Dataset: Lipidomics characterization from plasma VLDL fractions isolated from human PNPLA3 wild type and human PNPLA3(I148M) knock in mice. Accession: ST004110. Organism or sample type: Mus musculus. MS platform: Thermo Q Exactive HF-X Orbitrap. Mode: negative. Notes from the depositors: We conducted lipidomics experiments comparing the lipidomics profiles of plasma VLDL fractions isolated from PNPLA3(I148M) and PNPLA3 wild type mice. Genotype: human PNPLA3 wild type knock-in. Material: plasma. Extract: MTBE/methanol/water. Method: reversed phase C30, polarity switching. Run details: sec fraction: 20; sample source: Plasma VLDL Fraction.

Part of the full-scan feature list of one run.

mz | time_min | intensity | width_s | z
403.0933 | 22.84 | 3.1e5 | 74 | -
248.9493 | 22.85 | 2.5e5 | 5 | -
248.9039 | 22.88 | 8.5e5 | 6 | -
695.6563 | 22.88 | 5.6e5 | 148 | -
427.9718 | 22.88 | 5.0e5 | 146 | -
612.5646 | 22.88 | 4.4e5 | 150 | 1
752.7214 | 22.88 | 2.6e5 | 90 | -
248.9448 | 22.97 | 2.7e5 | 6 | -
248.9008 | 22.98 | 8.4e5 | 20 | -
249.0421 | 23.04 | 6.5e5 | 15 | -
426.9684 | 23.05 | 4.8e6 | 147 | -
248.9405 | 23.08 | 3.2e5 | 11 | -
696.6591 | 23.11 | 3.7e5 | 149 | -
724.6905 | 23.11 | 2.8e5 | 97 | -
249.0028 | 23.14 | 2.9e5 | 15 | -
248.9494 | 23.14 | 2.8e5 | 24 | -
249.0492 | 23.16 | 7.2e5 | 12 | -
248.9041 | 23.20 | 7.0e5 | 4 | -
556.5018 | 23.21 | 6.6e5 | 151 | -
723.6877 | 23.23 | 4.9e5 | 151 | -
248.8980 | 23.33 | 6.7e5 | 7 | -
751.7185 | 23.33 | 3.8e5 | 149 | -
543.0275 | 23.47 | 2.9e5 | 133 | -
779.7500 | 23.52 | 2.7e5 | 148 | -
611.5617 | 23.54 | 9.5e5 | 150 | -
667.6248 | 23.54 | 6.3e5 | 150 | -
249.0061 | 23.55 | 3.2e5 | 23 | -
797.6038 | 23.61 | 3.1e5 | 134 | -
528.4704 | 23.68 | 7.1e5 | 151 | -
230.9863 | 23.79 | 3.5e5 | 153 | -
248.9435 | 23.82 | 3.3e5 | 43 | -
248.9011 | 23.83 | 8.8e5 | 35 | -
569.5147 | 23.83 | 3.5e5 | 148 | -
513.4519 | 23.90 | 4.2e5 | 150 | -
249.0489 | 23.96 | 7.3e5 | 12 | -
249.0414 | 24.01 | 5.5e5 | 17 | -
248.8975 | 24.05 | 6.9e5 | 4 | -
584.5335 | 24.08 | 5.0e5 | 150 | -
249.0024 | 24.08 | 3.0e5 | 12 | -
248.9493 | 24.08 | 2.8e5 | 13 | -
555.4988 | 24.14 | 1.4e6 | 151 | -
541.4836 | 24.14 | 4.8e5 | 144 | -
249.0045 | 24.14 | 3.4e5 | 10 | -
485.4206 | 24.19 | 3.8e5 | 151 | -
317.0824 | 24.21 | 3.0e5 | 80 | -
552.8774 | 24.24 | 2.9e5 | 115 | -
428.9640 | 24.24 | 2.5e5 | 14 | -
249.0423 | 24.25 | 6.7e5 | 17 | -
807.7809 | 24.25 | 2.9e5 | 127 | -
249.0499 | 24.30 | 6.4e5 | 21 | -
248.9045 | 24.31 | 7.0e5 | 64 | -
583.5303 | 24.34 | 1.3e6 | 150 | -
249.0057 | 24.34 | 3.4e5 | 4 | -
640.5963 | 24.57 | 3.6e5 | 150 | 1
249.0024 | 24.57 | 2.6e5 | 13 | -
527.4674 | 24.59 | 1.8e6 | 151 | -
248.9853 | 24.59 | 1.3e6 | 113 | -
249.0427 | 24.59 | 7.7e5 | 17 | -
813.5993 | 24.66 | 3.3e5 | 148 | -
248.9495 | 24.66 | 2.4e5 | 23 | -
249.0458 | 24.69 | 9.1e5 | 100 | -
500.4395 | 24.69 | 5.0e5 | 149 | -
248.9973 | 24.72 | 3.4e5 | 9 | -
499.4362 | 24.79 | 1.2e6 | 151 | -
248.9454 | 24.79 | 2.7e5 | 10 | -
294.9824 | 24.84 | 3.0e5 | 153 | -
248.9495 | 24.89 | 2.7e5 | 7 | -
249.0041 | 24.95 | 3.2e5 | 52 | -
248.9454 | 24.95 | 2.4e5 | 4 | -
457.3891 | 24.97 | 2.9e5 | 59 | -
248.9406 | 25.07 | 3.2e5 | 18 | -
248.9972 | 25.08 | 3.1e5 | 24 | -
248.9009 | 25.10 | 9.3e5 | 53 | -
249.0493 | 25.17 | 7.3e5 | 36 | -
229.0442 | 25.27 | 8.2e6 | 161 | 1
251.0917 | 25.32 | 5.0e5 | 13 | -
201.0989 | 25.32 | 4.6e5 | 11 | -
343.1241 | 25.32 | 3.3e5 | 10 | -
299.0977 | 25.33 | 7.6e5 | 8 | 1
367.1353 | 25.33 | 6.1e5 | 11 | 1
287.0986 | 25.33 | 3.7e5 | 12 | -
656.8863 | 25.33 | 2.5e5 | 6 | -
329.1083 | 25.35 | 9.6e6 | 7 | 1
215.1148 | 25.35 | 4.7e6 | 7 | 1
261.1207 | 25.35 | 3.2e6 | 7 | 1
231.1100 | 25.35 | 3.5e5 | 7 | -
316.9482 | 25.36 | 2.4e6 | 6 | 1
427.1563 | 25.36 | 8.7e5 | 7 | 1
452.9235 | 25.36 | 8.7e5 | 7 | 1
588.8990 | 25.36 | 5.0e5 | 6 | -
359.1691 | 25.36 | 4.9e5 | 5 | 1
313.1634 | 25.36 | 4.3e5 | 5 | -
415.1569 | 25.36 | 3.6e5 | 7 | -
375.1640 | 25.36 | 3.3e5 | 7 | -
386.1299 | 25.36 | 3.0e5 | 8 | -
443.1514 | 25.36 | 3.0e5 | 9 | -
378.9188 | 25.36 | 2.7e5 | 7 | -
272.1369 | 25.36 | 2.4e5 | 6 | -
258.1211 | 25.36 | 2.3e5 | 6 | -
457.1671 | 25.37 | 8.6e5 | 7 | 1
343.1740 | 25.37 | 7.4e5 | 7 | 1
294.9537 | 25.37 | 5.7e5 | 8 | 1
389.1797 | 25.37 | 5.6e5 | 6 | -
362.9415 | 25.37 | 4.8e5 | 6 | 1
310.9313 | 25.37 | 4.4e5 | 8 | -
371.9016 | 25.37 | 3.6e5 | 6 | -
227.0284 | 25.39 | 3.8e5 | 9 | -
367.9070 | 25.39 | 2.6e5 | 8 | -
226.9659 | 25.40 | 1.0e6 | 8 | 1
242.9437 | 25.40 | 8.0e5 | 8 | -
557.8344 | 25.40 | 7.8e5 | 4 | -
352.8541 | 25.40 | 6.8e5 | 5 | -
299.9193 | 25.40 | 5.0e5 | 11 | -
248.8974 | 25.40 | 4.2e5 | 4 | -
348.8599 | 25.40 | 3.8e5 | 4 | -
362.8762 | 25.40 | 3.7e5 | 10 | 1
303.9140 | 25.40 | 3.6e5 | 9 | -
233.9307 | 25.40 | 3.1e5 | 15 | -
232.9317 | 25.40 | 2.8e5 | 4 | -
212.9106 | 25.40 | 2.8e5 | 4 | -
236.9300 | 25.40 | 2.6e5 | 7 | -
390.8709 | 25.40 | 2.5e5 | 6 | -
254.9912 | 25.42 | 5.2e5 | 8 | -
471.9437 | 25.45 | 3.8e5 | 12 | -
257.9394 | 25.46 | 5.2e5 | 11 | -
539.7880 | 25.56 | 2.4e5 | 6 | 1
231.9317 | 25.58 | 4.2e6 | 7 | -
225.8973 | 25.58 | 1.8e6 | 7 | -
215.8683 | 25.58 | 9.6e5 | 6 | -
217.8654 | 25.58 | 6.7e5 | 6 | -
232.9313 | 25.58 | 4.2e5 | 7 | -
222.8781 | 25.58 | 3.1e5 | 10 | -
390.8709 | 25.58 | 3.0e5 | 8 | -
299.9194 | 25.58 | 2.6e5 | 7 | -
250.9812 | 25.58 | 2.4e5 | 8 | -
235.9262 | 25.62 | 1.0e7 | 8 | 1
348.8597 | 25.62 | 7.3e5 | 7 | 1
233.9307 | 25.62 | 7.0e5 | 8 | -
207.9310 | 25.62 | 6.3e5 | 8 | -
227.8943 | 25.62 | 6.0e5 | 7 | -
239.9495 | 25.62 | 5.7e5 | 4 | -
205.8395 | 25.62 | 4.2e5 | 8 | -
207.8365 | 25.62 | 3.6e5 | 10 | -
352.8542 | 25.65 | 1.7e6 | 7 | -
469.7818 | 25.65 | 7.5e5 | 7 | -
660.7103 | 25.65 | 6.8e5 | 7 | 1
303.9139 | 25.65 | 5.5e5 | 8 | -
500.7856 | 25.65 | 5.4e5 | 4 | -
317.9657 | 25.65 | 4.4e5 | 4 | -
557.8344 | 25.65 | 4.4e5 | 7 | -
293.8853 | 25.65 | 3.0e5 | 4 | -
511.7932 | 25.65 | 2.8e5 | 12 | -
235.9262 | 25.78 | 2.3e7 | 4 | 1
249.9776 | 25.78 | 8.2e6 | 4 | 1
231.9318 | 25.78 | 4.3e6 | 4 | 1
225.8973 | 25.78 | 3.1e6 | 5 | -
207.9310 | 25.78 | 1.8e6 | 4 | -
215.8684 | 25.78 | 8.9e5 | 4 | -
217.8654 | 25.78 | 5.0e5 | 5 | -
390.8711 | 25.78 | 3.9e5 | 4 | -
248.9009 | 25.84 | 3.1e5 | 36 | -
304.9144 | 25.85 | 4.2e5 | 27 | -
249.0449 | 25.85 | 2.8e5 | 31 | -
225.8973 | 25.87 | 1.1e6 | 4 | -
215.8683 | 25.87 | 4.8e5 | 5 | -
217.8655 | 25.87 | 2.6e5 | 5 | -
248.9615 | 26.02 | 1.1e6 | 4 | -
225.8972 | 26.19 | 2.8e5 | 5 | -
248.9616 | 26.49 | 1.2e6 | 66 | -
231.9317 | 26.93 | 2.5e6 | 5 | -
352.8542 | 26.93 | 1.2e6 | 4 | -
225.8973 | 26.93 | 1.1e6 | 4 | -
207.9310 | 26.93 | 6.2e5 | 4 | -
215.8683 | 26.93 | 5.8e5 | 4 | -
233.9307 | 26.93 | 5.1e5 | 4 | -
217.8654 | 26.93 | 3.3e5 | 4 | -
236.9297 | 26.93 | 3.1e5 | 4 | -
303.9139 | 26.93 | 3.0e5 | 4 | -
249.0487 | 26.98 | 2.9e5 | 16 | -
235.9262 | 27.14 | 1.3e7 | 4 | 1
231.9317 | 27.14 | 6.9e6 | 4 | -
225.8973 | 27.14 | 1.7e6 | 4 | -
207.9310 | 27.14 | 1.2e6 | 4 | -
233.9307 | 27.14 | 1.1e6 | 4 | -
257.9394 | 27.14 | 9.9e5 | 4 | -
209.9266 | 27.14 | 8.3e5 | 4 | -
232.9319 | 27.14 | 7.1e5 | 4 | -
390.8710 | 27.14 | 6.9e5 | 6 | -
303.9140 | 27.14 | 5.2e5 | 4 | -
229.9157 | 27.14 | 4.7e5 | 5 | -
248.9017 | 27.14 | 4.1e5 | 19 | -
299.9193 | 27.14 | 3.8e5 | 5 | -
229.9374 | 27.14 | 3.0e5 | 6 | -
362.8757 | 27.14 | 2.8e5 | 4 | -
250.9815 | 27.14 | 2.7e5 | 4 | -
225.8973 | 27.27 | 3.8e5 | 5 | -
248.9615 | 27.36 | 1.1e6 | 10 | -
225.8972 | 27.42 | 4.0e5 | 6 | -
248.9615 | 27.45 | 1.1e6 | 6 | 1
248.9014 | 27.46 | 2.7e5 | 14 | -
231.9317 | 27.66 | 2.1e6 | 4 | -
225.8973 | 27.66 | 6.1e5 | 6 | -
209.9266 | 27.66 | 4.5e5 | 4 | -
248.9045 | 27.66 | 2.8e5 | 23 | -
231.9317 | 27.87 | 2.7e6 | 4 | -
225.8972 | 27.87 | 4.0e5 | 6 | -
248.9010 | 27.87 | 3.4e5 | 16 | -
299.9194 | 27.87 | 3.0e5 | 7 | -
257.9395 | 27.87 | 2.8e5 | 4 | -
236.9300 | 27.87 | 2.7e5 | 4 | -
232.9316 | 27.87 | 2.7e5 | 6 | -
249.0495 | 27.90 | 2.3e5 | 5 | -
248.9028 | 28.02 | 3.3e5 | 10 | -
249.0457 | 28.06 | 3.4e5 | 8 | -
352.8541 | 28.15 | 3.3e5 | 5 | -
225.8972 | 28.15 | 3.2e5 | 4 | -
209.9265 | 28.15 | 3.0e5 | 5 | -
248.9640 | 28.21 | 3.1e5 | 13 | -
235.9262 | 28.33 | 1.1e7 | 4 | 1
231.9317 | 28.33 | 4.0e6 | 4 | -
207.9310 | 28.33 | 9.4e5 | 4 | -
233.9308 | 28.33 | 7.3e5 | 4 | -
248.9020 | 28.33 | 4.5e5 | 4 | -
257.9394 | 28.33 | 3.4e5 | 4 | -
362.8762 | 28.33 | 3.2e5 | 5 | -
249.0467 | 28.41 | 3.7e5 | 9 | -
249.0438 | 28.54 | 3.5e5 | 4 | -
249.0496 | 28.60 | 2.4e5 | 4 | -
248.9012 | 28.72 | 3.8e5 | 20 | -
249.0482 | 28.81 | 3.6e5 | 9 | -
